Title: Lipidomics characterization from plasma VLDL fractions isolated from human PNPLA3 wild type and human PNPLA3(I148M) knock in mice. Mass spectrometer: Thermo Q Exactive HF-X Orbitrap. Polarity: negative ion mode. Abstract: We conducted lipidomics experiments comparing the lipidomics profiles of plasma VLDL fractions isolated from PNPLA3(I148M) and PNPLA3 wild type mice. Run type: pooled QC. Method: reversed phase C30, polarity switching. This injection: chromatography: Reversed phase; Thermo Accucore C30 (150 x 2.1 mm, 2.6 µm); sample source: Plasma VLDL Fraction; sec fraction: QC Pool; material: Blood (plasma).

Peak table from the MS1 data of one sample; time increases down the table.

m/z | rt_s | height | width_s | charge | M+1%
212.9878 | 1341 | 2.3e5 | 7 | - | -
744.6000 | 1341 | 2.3e5 | 10 | - | -
936.9441 | 1341 | 2.0e5 | 9 | - | -
1007.9968 | 1341 | 1.9e5 | 6 | - | -
661.6521 | 1341 | 1.9e5 | 30 | - | -
383.3536 | 1341 | 1.8e5 | 10 | - | -
935.9394 | 1341 | 1.8e5 | 24 | - | -
1128.0090 | 1341 | 1.8e5 | 31 | - | -
402.9856 | 1341 | 1.7e5 | 8 | - | -
375.1527 | 1341 | 1.7e5 | 11 | - | -
986.0297 | 1341 | 1.7e5 | 21 | - | -
1211.1031 | 1341 | 1.6e5 | 10 | - | -
554.5259 | 1341 | 1.6e5 | 5 | - | -
467.9484 | 1341 | 1.6e5 | 13 | - | -
829.8773 | 1341 | 1.6e5 | 33 | - | -
1020.0326 | 1341 | 1.6e5 | 8 | - | -
393.1305 | 1341 | 1.5e5 | 8 | - | -
241.0948 | 1341 | 1.5e5 | 57 | - | -
848.8533 | 1341 | 1.5e5 | 10 | - | -
773.6430 | 1341 | 1.4e5 | 12 | - | -
739.7168 | 1341 | 1.4e5 | 8 | - | -
345.2639 | 1341 | 1.2e5 | 20 | - | -
380.9612 | 1341 | 1.1e5 | 7 | - | -
792.7922 | 1341 | 3.2e5 | 8 | - | -
736.5867 | 1341 | 2.9e5 | 13 | - | -
204.9702 | 1341 | 2.9e5 | 8 | - | -
224.8707 | 1341 | 2.5e5 | 4 | - | -
916.9542 | 1341 | 2.3e5 | 12 | - | -
821.7970 | 1341 | 2.2e5 | 74 | - | -
249.1497 | 1341 | 1.9e5 | 64 | - | -
510.8830 | 1341 | 1.8e5 | 8 | - | -
314.9531 | 1341 | 1.8e5 | 5 | - | -
367.9072 | 1341 | 1.8e5 | 15 | - | -
973.0176 | 1341 | 1.8e5 | 16 | - | -
1000.0436 | 1341 | 1.6e5 | 5 | - | -
709.7029 | 1341 | 1.6e5 | 12 | - | -
748.6211 | 1341 | 1.5e5 | 14 | - | -
301.0769 | 1341 | 1.5e5 | 12 | - | -
562.9435 | 1341 | 1.4e5 | 7 | - | -
244.1068 | 1341 | 1.4e5 | 40 | - | -
365.1350 | 1341 | 1.3e5 | 7 | - | -
540.8350 | 1341 | 1.1e5 | 8 | - | -
702.5889 | 1342 | 2.9e5 | 76 | - | -
292.0905 | 1342 | 2.0e5 | 41 | - | -
315.0819 | 1342 | 1.5e5 | 6 | - | -
633.6204 | 1342 | 1.5e5 | 10 | - | -
507.2079 | 1343 | 2.6e5 | 70 | - | -
599.5513 | 1343 | 2.0e5 | 26 | - | -
522.9119 | 1343 | 1.5e5 | 23 | - | -
218.0781 | 1343 | 1.5e5 | 19 | - | -
571.5194 | 1343 | 1.4e5 | 7 | - | -
747.6817 | 1344 | 1.6e5 | 14 | - | -
582.5369 | 1344 | 1.6e5 | 39 | - | -
247.7953 | 1344 | 1.4e5 | 21 | - | -
278.1110 | 1344 | 1.3e5 | 6 | - | -
698.6622 | 1344 | 1.2e5 | 15 | - | -
470.9396 | 1345 | 3.2e5 | 30 | - | -
317.0971 | 1345 | 1.7e5 | 25 | - | -
430.9748 | 1345 | 1.1e5 | 6 | - | -
458.8952 | 1346 | 1.5e5 | 25 | - | -
273.1206 | 1346 | 1.5e5 | 55 | - | -
1200.0246 | 1346 | 1.0e5 | 11 | - | -
558.5043 | 1347 | 1.8e5 | 17 | - | -
229.0375 | 1347 | 1.3e5 | 5 | - | -
369.3380 | 1347 | 9.9e4 | 7 | - | -
229.0507 | 1348 | 1.5e5 | 12 | - | -
556.8716 | 1348 | 1.4e5 | 11 | - | -
801.8454 | 1348 | 1.8e5 | 18 | - | -
727.6500 | 1348 | 1.7e5 | 13 | - | -
466.9449 | 1348 | 1.5e5 | 18 | - | -
508.8940 | 1348 | 1.3e5 | 16 | - | -
269.1401 | 1348 | 1.2e5 | 6 | - | -
247.9802 | 1348 | 1.0e5 | 6 | - | -
588.8362 | 1350 | 1.9e5 | 7 | - | -
793.6307 | 1350 | 1.8e5 | 21 | - | -
274.9769 | 1350 | 1.7e5 | 18 | - | -
249.2196 | 1350 | 1.7e5 | 17 | - | -
794.7689 | 1350 | 1.6e5 | 38 | - | -
653.6376 | 1350 | 1.3e5 | 24 | - | -
1071.9447 | 1350 | 1.2e5 | 15 | - | -
514.9219 | 1351 | 1.6e5 | 19 | - | -
248.9327 | 1351 | 1.3e5 | 6 | - | -
215.1281 | 1351 | 1.0e5 | 10 | - | -
690.9562 | 1352 | 2.9e5 | 154 | - | -
1154.0375 | 1352 | 2.9e5 | 84 | - | -
294.1796 | 1352 | 2.1e5 | 19 | - | -
849.8275 | 1352 | 2.0e5 | 18 | 1 | 86
249.2126 | 1352 | 1.7e5 | 11 | - | -
893.8800 | 1352 | 1.6e5 | 10 | - | -
1172.9946 | 1352 | 1.2e5 | 11 | - | -
1007.8986 | 1352 | 1.2e5 | 5 | - | -
710.6478 | 1353 | 1.8e5 | 13 | - | -
526.4748 | 1353 | 1.8e5 | 42 | - | -
963.9703 | 1353 | 1.7e5 | 12 | - | -
506.8731 | 1353 | 1.6e5 | 22 | - | -
456.8981 | 1353 | 1.5e5 | 14 | - | -
670.6302 | 1353 | 1.4e5 | 12 | - | -
250.1600 | 1353 | 1.3e5 | 12 | - | -
247.7949 | 1353 | 1.3e5 | 3 | - | -
822.8001 | 1354 | 1.8e5 | 10 | - | -
